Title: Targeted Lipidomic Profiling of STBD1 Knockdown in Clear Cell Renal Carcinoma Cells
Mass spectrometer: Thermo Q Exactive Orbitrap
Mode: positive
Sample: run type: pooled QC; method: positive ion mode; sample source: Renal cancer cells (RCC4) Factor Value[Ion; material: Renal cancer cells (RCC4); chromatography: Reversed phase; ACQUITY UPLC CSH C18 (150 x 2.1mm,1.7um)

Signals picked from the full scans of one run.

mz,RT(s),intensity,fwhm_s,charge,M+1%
565.4103,125,5.3e4,10,-,-
473.4680,125,5.1e4,10,-,-
233.1533,125,4.6e4,16,-,-
408.3685,125,3.6e4,14,-,-
438.2982,127,8.5e5,8,1,21
327.3735,127,1.9e5,15,1,23
499.3725,127,7.7e4,15,2,60
429.4418,127,7.2e4,10,-,-
368.3888,127,4.9e4,8,-,-
674.4639,127,4.3e4,8,-,-
506.3613,127,4.3e4,8,-,-
396.3473,127,3.7e4,7,-,-
477.3592,128,7.1e4,10,2,54
695.3926,128,6.5e4,8,-,-
482.2622,128,4.8e4,10,-,-
380.2772,128,3.7e4,12,-,-
936.6839,128,3.6e4,10,-,-
695.0233,130,6.2e4,17,-,-
270.2427,130,4.8e4,21,-,-
556.3990,130,3.8e4,10,1,37
284.2950,132,2.5e5,10,1,21
508.3772,132,1.6e5,12,1,28
490.4474,132,6.9e4,10,1,34
553.2571,132,6.4e4,13,1,37
464.3145,133,1.8e5,12,1,25
440.3146,133,1.3e5,10,1,25
455.3462,133,5.1e4,10,-,-
892.6580,133,5.0e4,10,1,44
385.2932,133,4.5e4,10,-,-
468.4034,135,1.5e5,12,1,25
351.3234,135,8.5e4,8,-,-
694.5221,135,7.0e4,15,1,38
446.4209,137,5.2e5,10,1,27
650.4400,137,1.8e5,12,1,31
848.6319,137,8.9e4,12,1,39
407.2558,138,1.5e5,8,1,24
804.6056,138,1.3e5,10,1,46
466.3301,138,4.0e4,11,1,35
463.2225,138,4.0e4,10,-,-
333.3000,138,3.8e4,11,-,-
534.4522,140,2.6e5,8,1,32
447.2483,140,2.1e5,10,1,20
424.3762,142,6.7e5,10,1,22
323.3421,142,3.4e5,8,1,22
453.2291,142,3.3e5,30,1,15
716.5524,142,2.1e5,10,1,44
439.2135,142,2.1e5,33,-,-
760.5786,142,2.0e5,10,1,47
370.4044,142,1.8e5,11,1,28
352.1084,142,1.3e5,34,-,-
299.2581,142,1.3e5,11,1,23
338.0927,142,7.1e4,41,-,-
501.4992,142,6.8e4,10,-,-
425.1979,142,4.6e4,25,-,-
698.5010,142,3.8e4,11,1,61
818.6024,142,3.7e4,18,2,83
745.5563,142,3.7e4,15,2,57
312.3624,143,7.0e5,10,1,22
380.3499,143,1.5e5,10,1,25
300.2897,143,1.2e5,8,1,17
676.4553,143,8.0e4,15,1,41
435.3946,143,7.7e4,8,1,41
475.3873,143,6.3e4,8,-,-
796.5893,143,3.6e4,18,2,107
341.3527,145,2.2e5,10,1,21
672.5263,145,2.0e5,11,1,40
723.5424,145,1.2e5,16,2,84
774.5751,145,4.3e4,18,-,-
306.2042,145,4.0e4,8,-,-
307.3107,145,3.8e4,10,-,-
628.5003,148,1.7e5,10,1,35
355.3684,150,7.7e5,10,1,23
408.2934,150,5.4e5,8,1,26
490.4598,150,1.8e5,10,1,32
313.3577,150,1.7e5,20,1,24
430.2755,150,1.5e5,8,1,26
427.3035,150,1.4e5,10,1,22
321.3266,150,8.6e4,10,1,21
418.3893,150,5.6e4,10,1,29
395.4362,150,4.2e4,8,-,-
546.3538,151,1.3e5,11,1,31
314.3418,153,6.9e5,10,1,23
584.4741,153,1.9e5,10,1,33
428.3738,153,1.6e5,11,1,29
752.5637,153,1.5e5,16,2,92
326.3055,153,1.2e5,8,1,21
559.1322,153,1.2e5,8,1,48
519.1396,153,6.9e4,11,1,53
575.1061,153,6.0e4,8,1,49
506.3806,153,5.0e4,11,2,56
775.0782,153,4.5e4,18,-,-
563.3519,153,3.6e4,13,1,29
371.1015,155,7.7e5,10,1,27
376.3188,155,5.9e5,11,1,22
554.1768,155,4.0e5,11,1,48
354.3368,155,3.7e5,10,1,24
336.3262,155,2.3e5,11,1,25
346.3470,155,1.8e5,10,1,28
392.2928,155,1.1e5,10,1,26
355.0700,155,9.0e4,10,1,26
